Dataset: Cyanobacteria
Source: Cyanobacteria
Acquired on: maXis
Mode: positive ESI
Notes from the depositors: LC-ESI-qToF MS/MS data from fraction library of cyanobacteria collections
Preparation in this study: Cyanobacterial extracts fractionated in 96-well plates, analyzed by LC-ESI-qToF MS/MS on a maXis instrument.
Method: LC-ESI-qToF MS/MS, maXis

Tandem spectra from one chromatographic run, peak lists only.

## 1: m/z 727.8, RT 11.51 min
320.9   13.23%, 490.4   11.87%, 657.4   11.87%,
685.4   100.00%, 686.4   45.92%, 686.5   10.31%,
687.4   15.37%, 688.4   11.87%, 727.5   28.20%,
728.0   14.98%

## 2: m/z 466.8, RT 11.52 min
130.0   3.06%, 202.1   3.06%, 240.3   2.99%,
242.3   3.27%, 254.1   3.20%, 397.3   3.13%,
414.4   4.39%, 443.4   3.13%, 464.5   6.76%,
466.5   100.00%

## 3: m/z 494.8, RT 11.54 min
159.0   2.20%, 226.9   12.72%, 243.3   0.93%,
270.3   3.11%, 362.9   1.93%, 465.8   0.88%,
480.4   0.83%, 492.5   1.97%, 493.3   1.29%,
494.6   100.00%

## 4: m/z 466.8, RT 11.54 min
156.6   4.31%, 159.0   3.90%, 226.9   7.64%,
242.3   6.26%, 267.0   3.82%, 359.2   3.90%,
464.5   9.19%, 466.5   100.00%, 466.8   4.64%,
467.1   4.06%

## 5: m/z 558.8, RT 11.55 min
227.0   8.14%, 263.1   8.97%, 307.1   7.64%,
341.1   9.80%, 480.5   8.31%, 524.9   8.64%,
555.8   7.97%, 556.3   8.97%, 558.6   100.00%,
559.1   8.97%

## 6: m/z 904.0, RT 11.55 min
226.9   100.00%, 498.9   23.32%, 537.2   32.30%,
538.3   24.74%, 565.2   19.42%, 566.2   21.47%,
607.3   23.32%, 625.3   30.66%, 634.9   22.08%,
702.9   25.98%

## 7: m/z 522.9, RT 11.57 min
184.9   1.52%, 226.9   1.25%, 270.3   1.48%,
320.9   2.98%, 388.9   1.85%, 455.3   1.81%,
520.5   1.38%, 520.6   3.91%, 521.2   1.30%,
522.6   100.00%

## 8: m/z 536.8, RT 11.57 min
77.8   4.34%, 116.1   4.26%, 282.3   6.87%,
284.3   10.26%, 289.8   4.89%, 366.4   4.34%,
526.9   4.50%, 535.3   4.10%, 535.3   6.00%,
536.6   100.00%

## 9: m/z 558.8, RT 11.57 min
138.6   5.91%, 174.2   5.77%, 240.9   6.98%,
282.3   7.79%, 284.1   5.64%, 285.0   7.39%,
359.1   6.17%, 405.2   7.39%, 421.9   7.39%,
558.6   100.00%

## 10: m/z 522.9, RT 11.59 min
184.9   1.89%, 216.9   1.45%, 227.0   2.11%,
270.3   2.46%, 320.9   3.56%, 465.5   1.86%,
486.3   1.62%, 520.6   3.01%, 520.8   2.38%,
522.6   100.00%

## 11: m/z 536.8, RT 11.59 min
226.9   8.74%, 248.1   4.37%, 256.3   7.98%,
283.3   4.53%, 284.3   19.48%, 285.3   3.99%,
336.9   3.68%, 371.2   3.83%, 505.3   4.53%,
536.6   100.00%

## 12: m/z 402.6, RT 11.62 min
98.3   11.16%, 117.9   12.90%, 150.1   18.62%,
266.0   11.41%, 283.3   17.13%, 332.2   13.15%,
363.0   11.66%, 382.0   13.40%, 402.4   100.00%,
402.5   14.15%

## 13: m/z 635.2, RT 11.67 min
159.0   38.72%, 226.9   100.00%, 294.9   14.87%,
362.9   75.24%, 367.0   11.38%, 430.9   51.37%,
431.9   12.11%, 498.9   22.39%, 631.6   11.38%,
633.4   19.81%

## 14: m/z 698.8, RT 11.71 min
159.0   7.45%, 227.0   47.83%, 362.9   15.97%,
430.9   21.62%, 498.9   9.83%, 566.9   12.85%,
634.9   5.08%, 696.6   8.27%, 698.5   100.00%,
699.0   62.99%

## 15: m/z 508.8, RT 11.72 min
227.0   14.15%, 256.3   8.65%, 284.3   11.63%,
285.3   11.79%, 306.3   7.86%, 371.2   8.49%,
439.1   9.59%, 506.3   9.75%, 506.6   15.56%,
508.5   100.00%

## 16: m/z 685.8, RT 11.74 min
159.1   8.31%, 198.0   7.23%, 226.9   15.23%,
274.2   6.77%, 330.2   7.39%, 431.9   8.15%,
622.4   10.00%, 682.5   9.08%, 683.4   11.08%,
685.4   100.00%

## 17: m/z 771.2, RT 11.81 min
159.0   23.58%, 226.9   91.11%, 294.9   12.17%,
362.9   48.44%, 430.9   58.84%, 498.9   100.00%,
566.9   38.01%, 634.9   34.01%, 702.9   12.79%,
771.5   21.20%

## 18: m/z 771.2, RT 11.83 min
159.0   16.49%, 226.9   100.00%, 362.9   46.80%,
430.9   46.70%, 498.9   53.86%, 566.9   44.95%,
567.9   10.99%, 634.9   27.88%, 702.9   12.56%,
771.5   13.84%

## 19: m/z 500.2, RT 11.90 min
64.8   5.86%, 153.6   5.62%, 159.0   32.18%,
226.9   100.00%, 243.1   5.38%, 262.9   5.98%,
320.9   13.39%, 362.9   27.64%, 497.6   11.60%,
500.5   10.17%

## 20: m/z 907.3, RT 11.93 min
159.0   12.44%, 226.9   100.00%, 362.9   26.42%,
430.9   24.40%, 631.3   15.28%, 634.9   13.39%,
702.9   18.01%, 770.9   12.32%, 903.6   16.35%,
904.6   16.94%

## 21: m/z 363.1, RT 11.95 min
159.0   73.93%, 183.7   7.02%, 195.4   5.32%,
198.1   5.11%, 225.9   5.11%, 226.9   100.00%,
229.0   5.42%, 361.1   5.32%, 362.8   9.03%,
363.2   7.22%

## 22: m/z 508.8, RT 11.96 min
227.0   5.00%, 256.3   13.12%, 257.3   6.91%,
284.3   17.99%, 347.7   3.36%, 462.3   3.36%,
501.6   3.36%, 506.6   4.50%, 506.6   4.24%,
508.5   100.00%

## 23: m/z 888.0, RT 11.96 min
531.2   13.07%, 549.2   31.93%, 550.3   19.24%,
560.2   15.42%, 591.3   60.79%, 592.3   26.39%,
608.3   14.55%, 609.3   100.00%, 610.3   56.59%,
611.3   16.65%

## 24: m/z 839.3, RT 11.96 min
159.0   16.17%, 226.9   100.00%, 362.9   36.77%,
430.9   23.40%, 498.9   18.31%, 566.9   49.73%,
634.9   16.85%, 702.9   41.04%, 839.5   18.71%,
839.6   14.84%

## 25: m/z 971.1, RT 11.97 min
159.0   22.52%, 226.9   100.00%, 294.9   15.54%,
362.9   33.40%, 430.9   18.05%, 692.3   17.48%,
693.3   15.15%, 702.9   19.62%, 770.9   22.13%,
839.8   16.89%

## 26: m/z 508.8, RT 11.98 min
189.0   3.25%, 226.9   3.63%, 256.3   11.55%,
257.3   3.54%, 284.3   4.68%, 301.0   2.40%,
305.8   2.24%, 366.2   2.32%, 371.2   2.53%,
508.5   100.00%

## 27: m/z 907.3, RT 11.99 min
226.9   100.00%, 362.9   41.87%, 430.9   20.30%,
538.3   18.02%, 625.3   16.49%, 631.3   20.81%,
634.9   23.99%, 702.9   16.88%, 770.9   19.42%,
904.6   20.56%

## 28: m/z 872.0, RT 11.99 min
226.9   100.00%, 294.9   12.63%, 430.9   14.14%,
533.2   14.14%, 566.9   23.34%, 592.3   28.05%,
593.3   51.42%, 594.3   26.12%, 702.9   16.27%,
869.6   15.84%

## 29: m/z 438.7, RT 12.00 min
242.3   2.59%, 243.1   2.12%, 252.7   2.04%,
315.2   2.21%, 371.2   11.46%, 437.1   2.76%,
437.2   2.67%, 438.5   100.00%, 438.6   2.46%,
438.8   2.46%

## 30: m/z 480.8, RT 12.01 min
159.0   5.62%, 188.6   6.35%, 325.1   5.62%,
365.9   5.62%, 444.6   5.74%, 464.5   10.99%,
464.8   5.98%, 478.2   7.45%, 480.5   15.01%,
480.5   100.00%

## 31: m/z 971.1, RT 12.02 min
159.0   18.65%, 227.0   100.00%, 362.9   29.54%,
430.9   45.24%, 498.9   13.12%, 548.3   13.82%,
566.9   16.41%, 702.9   20.73%, 770.8   16.75%,
838.8   15.72%

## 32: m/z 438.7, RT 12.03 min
91.0   4.09%, 214.3   3.92%, 226.9   8.34%,
273.0   2.84%, 297.1   3.05%, 369.1   3.54%,
371.2   8.67%, 372.2   9.48%, 436.6   3.76%,
438.5   100.00%

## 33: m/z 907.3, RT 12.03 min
159.0   20.31%, 226.9   100.00%, 362.9   35.91%,
430.9   30.47%, 587.3   22.60%, 631.3   19.79%,
634.9   20.14%, 770.9   34.50%, 903.6   21.55%,
904.6   26.10%

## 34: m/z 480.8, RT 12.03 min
45.0   5.98%, 148.1   8.25%, 195.3   5.62%,
227.0   5.62%, 228.3   5.98%, 257.3   5.50%,
441.3   6.34%, 480.5   100.00%, 480.6   5.26%,
480.8   6.70%

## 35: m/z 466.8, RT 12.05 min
227.0   13.54%, 242.3   21.84%, 294.9   8.12%,
431.8   8.12%, 464.3   8.30%, 464.5   9.56%,
464.8   8.12%, 465.3   9.39%, 466.5   100.00%,
466.8   9.03%

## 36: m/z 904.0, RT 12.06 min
226.9   100.00%, 294.9   13.01%, 362.9   15.70%,
430.9   18.13%, 538.3   12.65%, 625.3   15.58%,
634.9   13.75%, 702.9   14.48%, 770.9   23.00%,
901.6   14.72%

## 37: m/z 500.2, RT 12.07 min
63.2   6.02%, 159.0   21.55%, 227.0   100.00%,
228.0   7.29%, 294.9   8.76%, 362.9   25.24%,
496.6   7.92%, 496.8   6.34%, 497.6   20.59%,
500.5   7.39%

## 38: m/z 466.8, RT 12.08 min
229.1   5.53%, 322.2   6.30%, 404.2   5.66%,
429.1   7.98%, 430.9   7.21%, 438.3   7.08%,
463.3   5.92%, 464.5   6.95%, 466.5   100.00%,
466.8   6.05%

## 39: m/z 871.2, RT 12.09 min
159.0   33.33%, 226.9   100.00%, 430.9   21.47%,
533.3   20.72%, 566.9   29.76%, 592.3   15.06%,
593.3   21.66%, 634.9   13.37%, 867.6   22.22%,
871.6   22.97%

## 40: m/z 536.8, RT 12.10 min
239.2   9.44%, 254.3   13.68%, 268.3   9.25%,
284.3   18.69%, 477.8   11.37%, 533.3   11.94%,
533.5   9.44%, 533.5   15.22%, 536.6   100.00%,
536.7   10.21%

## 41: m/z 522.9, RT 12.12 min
226.9   1.91%, 270.3   3.04%, 320.9   1.48%,
330.9   2.25%, 388.9   1.64%, 390.9   1.32%,
430.9   1.99%, 520.6   2.51%, 521.3   1.43%,
522.6   100.00%

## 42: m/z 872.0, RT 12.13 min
159.0   10.94%, 226.9   100.00%, 362.9   27.47%,
420.9   11.16%, 430.9   12.88%, 498.9   12.02%,
533.3   12.02%, 566.9   28.54%, 592.3   12.02%,
593.3   34.33%

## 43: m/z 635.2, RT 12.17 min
159.0   47.95%, 227.0   94.78%, 228.0   13.44%,
294.9   10.14%, 362.9   100.00%, 363.9   13.78%,
430.9   84.72%, 431.9   22.67%, 498.9   42.14%,
633.4   13.67%

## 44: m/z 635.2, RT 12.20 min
159.0   62.94%, 227.0   100.00%, 228.0   12.30%,
294.9   21.52%, 362.9   47.02%, 363.9   14.28%,
430.9   79.93%, 498.9   23.51%, 631.5   10.49%,
633.4   11.57%

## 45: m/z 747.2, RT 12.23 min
200.9   25.66%, 226.9   39.99%, 494.6   18.79%,
548.1   10.71%, 709.4   39.99%, 709.5   11.72%,
710.4   13.13%, 711.4   10.50%, 744.8   17.77%,
746.9   100.00%

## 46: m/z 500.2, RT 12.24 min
159.0   34.64%, 226.9   100.00%, 228.0   5.98%,
294.9   7.45%, 362.9   22.46%, 497.6   22.01%,
498.6   8.58%, 500.3   8.12%, 500.4   5.76%,
500.5   14.56%

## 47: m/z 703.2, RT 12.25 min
159.0   37.50%, 227.0   60.35%, 294.9   8.86%,
362.9   37.18%, 430.9   100.00%, 431.9   9.41%,
432.9   6.57%, 498.9   29.59%, 499.9   7.28%,
566.9   17.09%

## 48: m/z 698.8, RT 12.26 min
159.0   19.30%, 226.9   100.00%, 362.9   21.74%,
390.1   8.58%, 430.9   74.12%, 498.9   13.17%,
566.9   38.89%, 696.7   13.32%, 698.5   24.35%,
699.0   25.59%

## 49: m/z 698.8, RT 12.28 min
159.0   28.83%, 226.9   100.00%, 294.9   14.23%,
362.9   23.90%, 430.9   77.00%, 498.9   13.50%,
566.9   30.47%, 695.5   13.68%, 698.5   41.06%,
699.0   26.10%

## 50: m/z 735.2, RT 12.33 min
159.0   40.06%, 226.9   100.00%, 362.9   33.62%,
430.9   39.55%, 431.9   9.68%, 494.6   15.28%,
498.9   22.07%, 566.9   10.53%, 732.8   22.92%,
735.5   15.11%

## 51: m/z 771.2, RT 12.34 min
159.0   29.03%, 226.9   100.00%, 362.9   63.33%,
430.9   77.34%, 498.9   97.75%, 566.9   52.64%,
634.9   39.45%, 702.9   32.79%, 770.8   19.86%,
771.5   28.20%

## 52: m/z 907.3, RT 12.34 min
159.0   33.89%, 226.9   100.00%, 362.9   31.32%,
430.9   31.15%, 581.2   22.95%, 631.3   34.06%,
632.3   26.59%, 634.9   25.85%, 770.9   37.33%,
903.6   33.52%

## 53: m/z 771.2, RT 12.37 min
159.0   19.85%, 226.9   100.00%, 362.9   41.41%,
430.9   45.70%, 498.9   49.41%, 499.9   21.18%,
566.9   30.81%, 634.9   23.41%, 702.9   12.07%,
771.5   10.08%

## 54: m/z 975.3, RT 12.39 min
159.0   17.35%, 226.9   100.00%, 294.9   19.47%,
362.9   40.41%, 430.9   41.06%, 566.9   20.13%,
634.9   19.20%, 702.9   40.67%, 770.9   19.47%,
838.8   56.01%

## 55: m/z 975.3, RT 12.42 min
159.0   16.87%, 226.9   100.00%, 294.9   19.54%,
362.9   85.79%, 430.9   30.66%, 566.9   14.20%,
702.9   36.62%, 703.9   16.05%, 770.9   18.52%,
838.8   34.35%

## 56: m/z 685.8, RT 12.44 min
226.9   0.53%, 683.4   0.73%, 685.4   100.00%

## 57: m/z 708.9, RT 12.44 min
439.2   41.82%, 440.2   26.95%, 495.3   100.00%,
496.3   53.08%, 551.3   64.65%, 552.3   46.63%,
607.4   26.27%, 663.5   82.67%, 664.5   47.58%,
708.5   83.20%

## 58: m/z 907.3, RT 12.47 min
159.0   13.98%, 227.0   100.00%, 362.9   24.65%,
430.9   20.20%, 498.9   12.83%, 555.2   16.14%,
566.9   17.66%, 634.9   33.15%, 702.9   20.20%,
770.9   25.93%

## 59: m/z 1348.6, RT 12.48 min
227.0   10.58%, 430.9   4.91%, 685.4   100.00%,
686.4   62.89%, 687.4   19.32%, 688.4   8.13%,
702.9   4.91%, 727.5   4.98%, 1180.8   5.29%,
1348.9   20.63%

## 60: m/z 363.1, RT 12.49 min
47.0   10.38%, 76.0   10.82%, 91.0   22.52%,
92.7   9.94%, 159.0   75.05%, 227.0   100.00%,
249.1   10.60%, 295.9   9.71%, 363.0   10.82%,
363.2   18.10%

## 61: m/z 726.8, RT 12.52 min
685.8   100.00%, 686.8   41.06%, 687.8   11.79%

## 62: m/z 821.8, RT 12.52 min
157.2   15.92%, 159.0   15.92%, 161.2   19.59%,
163.2   11.90%, 227.1   28.15%, 363.1   12.73%,
685.8   100.00%, 686.8   51.61%, 687.8   24.79%,
820.0   11.56%

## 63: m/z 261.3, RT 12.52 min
106.0   6.77%, 180.6   5.41%, 189.1   6.16%,
191.1   6.16%, 259.2   8.27%, 261.3   100.00%
